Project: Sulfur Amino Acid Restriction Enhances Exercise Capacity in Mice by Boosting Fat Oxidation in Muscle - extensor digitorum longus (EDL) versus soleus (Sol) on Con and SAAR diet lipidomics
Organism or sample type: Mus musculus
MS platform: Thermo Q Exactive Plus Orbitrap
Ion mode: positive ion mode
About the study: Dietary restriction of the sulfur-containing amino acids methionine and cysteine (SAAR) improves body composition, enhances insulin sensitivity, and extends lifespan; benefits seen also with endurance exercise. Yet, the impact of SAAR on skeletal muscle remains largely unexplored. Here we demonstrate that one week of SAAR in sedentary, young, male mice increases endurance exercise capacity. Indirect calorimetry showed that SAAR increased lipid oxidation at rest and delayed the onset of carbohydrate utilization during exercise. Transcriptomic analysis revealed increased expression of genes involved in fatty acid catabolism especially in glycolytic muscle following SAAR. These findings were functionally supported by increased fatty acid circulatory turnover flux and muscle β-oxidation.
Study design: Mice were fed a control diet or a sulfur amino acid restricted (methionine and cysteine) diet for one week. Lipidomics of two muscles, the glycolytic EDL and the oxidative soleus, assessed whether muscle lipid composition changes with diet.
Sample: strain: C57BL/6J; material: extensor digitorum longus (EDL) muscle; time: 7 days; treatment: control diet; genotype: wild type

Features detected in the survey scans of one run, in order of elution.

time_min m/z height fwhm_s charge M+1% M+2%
6.02 394.222 1.0e6 39 - - -
6.02 679.314 4.8e5 18 - - -
6.05 674.359 2.1e6 17 1 30 -
6.05 315.159 1.7e6 10 1 19 -
6.05 822.433 7.8e5 14 1 40 -
6.07 748.396 1.5e6 15 1 37 -
6.07 601.326 5.8e5 17 - - -
6.21 597.367 4.1e5 17 - - -
6.21 693.330 4.0e5 13 - - -
6.23 688.374 1.8e6 26 1 31 -
6.23 619.293 7.7e5 18 1 32 -
6.23 762.411 7.4e5 21 1 36 -
6.23 623.383 5.6e5 22 - - -
6.26 545.257 1.1e6 22 1 29 -
6.26 261.109 9.4e5 36 - - -
6.26 311.127 8.4e5 8 - - -
6.26 496.239 3.9e5 21 - - -
6.26 607.294 3.2e5 18 - - -
6.28 471.219 1.1e6 28 - - -
6.28 686.358 9.5e5 26 - - -
6.28 353.172 5.4e5 8 - - -
6.30 749.356 3.8e5 11 - - -
6.33 429.248 1.3e6 12 - - -
6.33 820.453 7.3e5 17 - - -
6.33 675.319 6.2e5 18 - - -
6.33 317.174 5.5e5 17 - - -
6.33 751.371 4.8e5 13 - - -
6.33 710.431 4.0e5 17 - - -
6.33 291.159 3.8e5 15 - - -
6.35 342.263 2.0e6 12 - - -
6.35 746.416 1.7e6 21 1 45 -
6.35 744.400 1.5e6 32 - - -
6.35 397.182 1.2e6 11 - - -
6.35 421.262 8.7e5 11 - - -
6.35 343.153 6.7e5 11 - - -
6.35 690.390 5.5e5 7 - - -
6.35 754.458 5.4e5 13 - - -
6.35 570.312 4.6e5 27 - - -
6.35 716.369 3.3e5 6 - - -
6.37 506.332 2.0e6 35 1 27 -
6.37 612.322 1.7e6 26 - - -
6.37 364.196 1.5e6 17 - - -
6.37 325.143 1.3e6 10 - - -
6.37 477.335 1.1e6 22 - - -
6.37 360.180 9.3e5 8 - - -
6.37 677.335 8.3e5 18 - - -
6.37 654.405 6.4e5 19 - - -
6.37 760.395 5.5e5 17 - - -
6.39 394.206 1.7e6 21 - - -
6.39 568.296 1.3e6 29 - - -
6.39 603.298 1.1e6 17 - - -
6.39 642.333 6.8e5 17 - - -
6.39 667.409 6.4e5 14 - - -
6.39 528.316 3.9e5 13 - - -
6.42 436.268 2.2e6 12 - - -
6.42 680.421 1.0e6 25 - - -
6.42 590.286 6.5e5 7 - - -
6.42 352.196 6.5e5 11 - - -
6.42 354.263 6.5e5 10 - - -
6.42 970.505 6.5e5 6 - - -
6.44 896.468 2.8e6 10 1 42 -
6.44 490.337 1.2e6 47 - - -
6.44 827.387 9.1e5 7 - - -
6.44 717.409 8.0e5 18 - - -
6.44 804.458 7.9e5 14 - - -
6.44 778.405 7.6e5 8 - - -
6.44 544.347 7.0e5 21 - - -
6.44 818.437 6.8e5 26 - - -
6.46 753.350 2.7e6 8 1 32 -
6.46 538.285 2.1e6 25 - - -
6.46 253.143 2.0e6 14 - - -
6.46 580.368 1.4e6 31 - - -
6.46 624.394 1.2e6 33 - - -
6.46 279.122 1.2e6 8 - - -
6.46 604.353 1.1e6 7 - - -
6.46 297.205 8.8e5 29 - - -
6.46 455.224 8.0e5 21 - - -
6.46 601.282 7.7e5 19 - - -
6.46 415.232 7.2e5 18 - - -
6.49 586.343 2.9e6 12 1 30 -
6.49 538.321 2.6e6 26 - - -
6.49 376.211 1.8e6 24 - - -
6.49 454.264 1.7e6 15 - - -
6.49 704.369 1.6e6 11 - - -
6.49 606.384 1.5e6 56 - - -
6.49 660.379 1.4e6 10 - - -
6.49 668.348 1.2e6 25 - - -
6.49 593.372 1.0e6 33 - - -
6.49 774.448 8.9e5 14 - - -
6.49 742.385 8.4e5 24 - - -
6.49 456.331 8.0e5 14 - - -
6.49 591.298 7.3e5 12 - - -
6.49 602.352 6.8e5 14 - - -
6.49 668.421 6.4e5 14 - - -
6.49 478.337 6.4e5 26 - - -
6.49 720.415 6.2e5 11 - - -
6.49 553.341 5.8e5 14 - - -
6.49 664.426 5.7e5 17 - - -
6.51 630.332 2.5e6 15 - - -
6.51 530.316 2.4e6 8 - - -
6.51 756.436 2.3e6 25 - - -
6.51 716.406 2.2e6 24 - - -
6.51 494.259 2.1e6 26 - - -
6.51 880.473 1.7e6 12 1 43 -
6.51 550.358 1.6e6 43 - - -
6.51 341.231 1.6e6 11 - - -
6.51 802.442 1.6e6 21 1 45 -
6.51 356.279 1.6e6 11 - - -
6.51 449.257 1.3e6 24 - - -
6.51 529.261 1.2e6 22 - - -
6.51 526.321 1.2e6 11 - - -
6.51 650.410 1.1e6 50 - - -
6.51 594.384 9.6e5 19 - - -
6.51 800.426 9.5e5 21 - - -
6.51 438.232 9.1e5 12 - - -
6.51 587.303 8.6e5 14 - - -
6.51 414.320 8.3e5 8 - - -
6.51 590.389 8.3e5 22 - - -
6.51 876.479 7.7e5 17 - - -
6.51 733.361 6.9e5 18 - - -
6.53 265.179 2.7e6 19 - - -
6.53 594.311 1.5e6 33 - - -
6.53 730.421 1.5e6 22 - - -
6.53 450.233 1.5e6 36 - - -
6.53 616.353 1.4e6 17 - - -
6.53 786.447 1.3e6 19 - - -
6.53 452.284 1.3e6 12 - - -
6.53 517.261 1.0e6 17 - - -
6.53 513.266 9.9e5 15 - - -
6.53 382.294 9.7e5 7 - - -
6.53 422.201 9.2e5 15 - - -
6.53 564.373 8.9e5 18 - - -
6.53 860.484 8.5e5 15 - - -
6.53 811.392 8.3e5 6 - - -
6.53 746.380 8.1e5 11 - - -
6.53 742.421 7.6e5 29 - - -
6.53 570.348 6.9e5 14 - - -
6.53 610.306 6.4e5 17 - - -
6.56 255.158 2.3e6 11 - - -
6.56 737.355 1.8e6 10 - - -
6.56 283.190 1.7e6 12 - - -
6.56 594.348 1.5e6 53 - - -
6.56 784.431 1.4e6 25 - - -
6.56 702.390 1.1e6 10 - - -
6.56 878.458 1.0e6 12 - - -
6.56 388.305 8.7e5 6 - - -
6.56 659.324 8.5e5 19 - - -
6.56 782.416 8.4e5 28 - - -
6.56 496.311 7.7e5 21 - - -
6.58 428.300 2.9e6 25 - - -
6.58 628.353 2.5e6 11 1 33 -
6.58 804.421 2.4e6 14 1 36 -
6.58 712.410 2.1e6 21 - - -
6.58 626.337 1.9e6 26 - - -
6.58 700.411 1.8e6 17 - - -
6.58 726.390 1.5e6 26 - - -
6.58 684.379 1.3e6 29 - - -
6.58 520.347 1.3e6 30 - - -
6.58 740.442 1.2e6 40 - - -
6.58 768.437 1.0e6 39 - - -
6.58 700.374 1.0e6 22 - - -
6.58 560.379 1.0e6 67 - - -
6.58 670.400 9.6e5 26 - - -
6.58 534.363 9.4e5 43 - - -
6.58 636.394 8.3e5 24 - - -
6.58 858.468 7.8e5 22 - - -
6.58 269.174 7.8e5 21 - - -
6.58 714.426 7.7e5 19 - - -
6.58 662.410 7.6e5 56 - - -
6.58 527.246 7.5e5 22 - - -
6.58 770.452 7.4e5 22 - - -
6.60 476.321 2.8e6 21 - - -
6.60 542.316 2.7e6 15 - - -
6.60 578.316 2.4e6 25 - - -
6.60 652.353 2.3e6 21 - - -
6.60 464.248 2.3e6 28 - - -
6.60 710.395 1.9e6 28 - - -
6.60 596.363 1.7e6 21 - - -
6.60 351.177 1.6e6 11 - - -
6.60 329.195 1.6e6 11 - - -
6.60 372.237 1.6e6 24 - - -
6.60 640.389 1.5e6 28 - - -
6.60 612.358 1.5e6 29 - - -
6.60 328.211 1.4e6 12 - - -
6.60 672.343 1.4e6 17 - - -
6.60 654.332 1.1e6 30 - - -
6.60 721.361 1.0e6 19 - - -
6.60 757.439 9.7e5 11 - - -
6.60 283.153 8.4e5 26 - - -
6.60 686.395 7.1e5 21 - - -
6.63 638.337 2.9e6 30 1 31 -
6.63 253.179 2.9e6 10 - - -
6.63 382.243 2.4e6 12 - - -
6.63 636.358 2.3e6 28 1 44 -
6.63 610.342 2.2e6 28 - - -
6.63 626.374 2.2e6 28 - - -
6.63 270.148 2.0e6 10 - - -
6.63 622.379 1.9e6 63 - - -
6.63 580.296 1.7e6 24 - - -
6.63 786.411 1.5e6 28 - - -
6.63 378.248 1.5e6 10 - - -
6.63 380.227 1.4e6 21 - - -
6.63 376.196 1.3e6 17 - - -
6.63 830.474 1.2e6 30 - - -
6.63 355.211 1.1e6 19 - - -
6.63 550.285 1.1e6 24 - - -
6.63 634.379 1.0e6 47 - - -
6.63 766.421 9.0e5 28 - - -
6.63 365.194 8.3e5 22 - - -
6.63 466.227 8.2e5 10 - - -
6.63 708.416 7.4e5 32 - - -
6.65 696.379 2.8e6 42 1 35 -
6.65 846.468 2.8e6 21 1 45 -
6.65 552.301 2.8e6 24 - - -
6.65 573.287 2.4e6 24 - - -
6.65 666.405 2.3e6 36 - - -
6.65 504.280 2.3e6 21 - - -
6.65 552.337 2.3e6 32 - - -
6.65 425.214 2.2e6 12 - - -
6.65 598.306 2.2e6 15 - - -
6.65 251.164 1.9e6 24 - - -
6.65 647.324 1.8e6 24 - - -
6.65 920.505 1.7e6 17 1 60 -
6.65 571.272 1.7e6 31 - - -
6.65 506.259 1.7e6 22 - - -
6.65 520.275 1.5e6 28 - - -
6.65 416.227 1.5e6 17 - - -
6.65 634.342 1.4e6 19 - - -
6.65 497.235 1.4e6 19 - - -
6.65 341.195 1.4e6 35 - - -
6.65 390.211 1.4e6 21 - - -
6.65 694.400 1.3e6 42 - - -
6.65 515.284 1.2e6 12 - - -
6.65 483.255 1.2e6 17 - - -
6.65 313.200 1.1e6 11 - - -
6.65 263.164 1.1e6 37 - - -
6.65 360.201 1.1e6 14 - - -
6.65 708.379 1.1e6 29 - - -
6.65 432.222 1.0e6 17 - - -
6.65 349.200 9.9e5 33 - - -
6.65 728.369 9.6e5 15 - - -
6.65 650.337 9.5e5 26 - - -
6.65 842.473 8.9e5 21 - - -
6.65 900.479 8.7e5 28 - - -
6.65 339.180 8.6e5 22 - - -
6.65 648.358 8.5e5 29 - - -
6.65 332.206 8.0e5 29 - - -
6.65 701.334 7.8e5 25 - - -
6.65 904.510 7.1e5 18 - - -
6.65 724.447 6.8e5 25 - - -
6.67 536.306 2.7e6 24 - - -
6.67 606.348 2.6e6 37 1 30 -
6.67 342.227 2.6e6 12 - - -
6.67 488.285 2.5e6 19 - - -
6.67 562.321 2.3e6 32 - - -
6.67 344.242 2.2e6 8 - - -
6.67 364.232 2.2e6 18 - - -
6.67 770.416 2.1e6 36 1 41 -
6.67 754.421 2.0e6 40 1 37 -
6.67 430.279 2.0e6 29 - - -
6.67 472.290 1.9e6 25 - - -
6.67 608.327 1.9e6 39 - - -
6.67 520.311 1.8e6 39 - - -
6.67 323.185 1.8e6 22 - - -
6.67 534.290 1.8e6 19 - - -
6.67 752.405 1.7e6 28 - - -
6.67 546.327 1.7e6 36 - - -
6.67 414.248 1.7e6 15 - - -
6.67 518.295 1.5e6 19 - - -
6.67 400.232 1.5e6 15 - - -
6.67 844.453 1.5e6 30 - - -
6.67 502.300 1.5e6 28 - - -
6.67 388.232 1.4e6 25 - - -
6.67 555.277 1.4e6 26 - - -
6.67 444.259 1.4e6 18 - - -
6.67 826.442 1.4e6 31 - - -
6.67 557.294 1.4e6 24 - - -
6.67 330.227 1.4e6 19 - - -
6.67 578.353 1.3e6 56 - - -
6.67 384.273 1.3e6 28 - - -
6.67 344.206 1.3e6 19 - - -
6.67 428.264 1.3e6 21 - - -
6.67 353.231 1.2e6 35 - - -
6.67 291.195 1.2e6 75 - - -
6.67 530.295 1.2e6 22 - - -
6.67 793.382 1.2e6 14 - - -
6.67 398.253 1.2e6 15 - - -
6.67 441.247 1.2e6 17 - - -
6.67 546.290 1.1e6 18 - - -
6.67 631.330 1.1e6 25 - - -
6.67 692.384 1.1e6 32 - - -
6.67 918.490 1.1e6 24 - - -
6.67 481.240 1.1e6 28 - - -
6.67 777.387 1.0e6 26 - - -
6.67 407.203 9.9e5 21 - - -
6.67 399.237 9.8e5 25 - - -
6.67 381.226 9.8e5 30 - - -
6.67 661.303 9.8e5 19 - - -
6.67 560.306 9.7e5 22 - - -
6.67 511.251 9.4e5 19 - - -
6.67 687.355 9.2e5 21 - - -
6.67 613.318 9.1e5 25 - - -
6.67 456.258 8.4e5 8 - - -
6.67 459.258 8.1e5 7 - - -
6.67 412.268 8.1e5 25 - - -
6.67 410.289 8.0e5 21 - - -
6.67 498.305 7.9e5 10 - - -
6.67 798.448 7.1e5 26 - - -
6.67 664.352 7.1e5 8 - - -
6.69 474.269 2.6e6 17 - - -
6.69 524.270 2.5e6 12 - - -
6.69 293.174 2.4e6 24 - - -
6.69 367.172 2.3e6 11 - - -
6.69 590.353 2.1e6 33 - - -
6.69 311.221 1.8e6 19 - - -
6.69 385.221 1.7e6 24 - - -
6.69 620.363 1.7e6 46 - - -
6.69 367.211 1.6e6 26 - - -
6.69 551.325 1.6e6 33 - - -
6.69 337.200 1.6e6 18 - - -
6.69 279.195 1.6e6 44 - - -
6.69 629.313 1.5e6 28 - - -
6.69 309.206 1.5e6 65 - - -
6.69 703.350 1.5e6 24 - - -
6.69 666.369 1.5e6 36 - - -
6.69 327.216 1.4e6 11 - - -
6.69 446.238 1.4e6 15 - - -
6.69 560.342 1.3e6 28 - - -
6.69 425.252 1.2e6 30 - - -
6.69 401.216 1.2e6 11 - - -
6.69 339.216 1.2e6 30 - - -
6.69 460.253 1.1e6 24 - - -
6.69 588.374 1.1e6 54 - - -
6.69 473.178 1.1e6 7 - - -
6.69 618.347 1.0e6 30 - - -
6.69 423.198 9.7e5 7 - - -
6.69 627.298 9.6e5 10 - - -
6.69 335.182 9.1e5 8 - - -
6.69 383.206 8.9e5 21 - - -
6.69 514.300 8.9e5 36 - - -
6.69 291.159 8.8e5 19 - - -
6.69 397.221 8.8e5 29 - - -
6.69 353.195 8.4e5 21 - - -
6.69 602.352 8.1e5 21 - - -
6.69 685.339 8.0e5 17 - - -
6.69 513.230 7.8e5 11 - - -
6.69 738.390 7.3e5 29 - - -
6.72 490.264 2.5e6 21 - - -
6.72 446.274 2.3e6 26 - - -
6.72 458.274 2.3e6 22 - - -
6.72 478.300 2.3e6 36 - - -
6.72 712.374 2.3e6 30 1 38 -
6.72 430.243 2.2e6 15 - - -
6.72 424.305 2.1e6 12 - - -
6.72 374.217 2.1e6 18 - - -
6.72 309.169 2.1e6 17 - - -
6.72 358.222 2.1e6 21 - - -
6.72 351.216 2.0e6 33 - - -
6.72 719.345 1.9e6 17 - - -
6.72 404.227 1.9e6 14 - - -
6.72 442.279 1.9e6 18 - - -
6.72 293.210 1.8e6 36 - - -
6.72 345.190 1.7e6 10 - - -
6.72 576.374 1.7e6 47 - - -
6.72 327.179 1.6e6 15 - - -
6.72 275.164 1.6e6 14 - - -
6.72 446.310 1.6e6 30 - - -
6.72 592.332 1.6e6 39 - - -
6.72 486.305 1.5e6 29 - - -
6.72 678.369 1.5e6 32 - - -
6.72 372.274 1.4e6 19 - - -
6.72 604.332 1.4e6 22 - - -
6.72 304.211 1.4e6 8 - - -
6.72 412.305 1.4e6 28 - - -
6.72 587.267 1.3e6 18 - - -
6.72 440.300 1.3e6 30 - - -
6.72 650.374 1.2e6 46 - - -
6.72 698.359 1.0e6 11 - - -
6.72 588.337 1.0e6 29 - - -
6.72 279.159 1.0e6 14 - - -
6.72 830.437 1.0e6 21 - - -
6.72 265.143 9.4e5 19 - - -
6.72 544.311 9.1e5 17 - - -
6.72 358.258 8.8e5 12 - - -
6.72 409.219 8.8e5 21 - - -
6.72 860.448 8.6e5 25 - - -
6.72 539.281 8.4e5 21 - - -
6.72 572.379 8.0e5 51 - - -
6.72 611.302 7.6e5 12 - - -
6.72 438.321 7.4e5 39 - - -
6.74 376.232 2.9e6 30 - - -
6.74 462.269 2.6e6 28 - - -
6.74 680.384 2.5e6 49 1 31 -
6.74 532.311 2.2e6 36 - - -
6.74 414.284 2.2e6 33 - - -
6.74 500.321 1.8e6 39 - - -
6.74 664.390 1.8e6 44 - - -
6.74 504.316 1.8e6 49 - - -
6.74 398.289 1.7e6 22 - - -
6.74 574.358 1.6e6 58 - - -
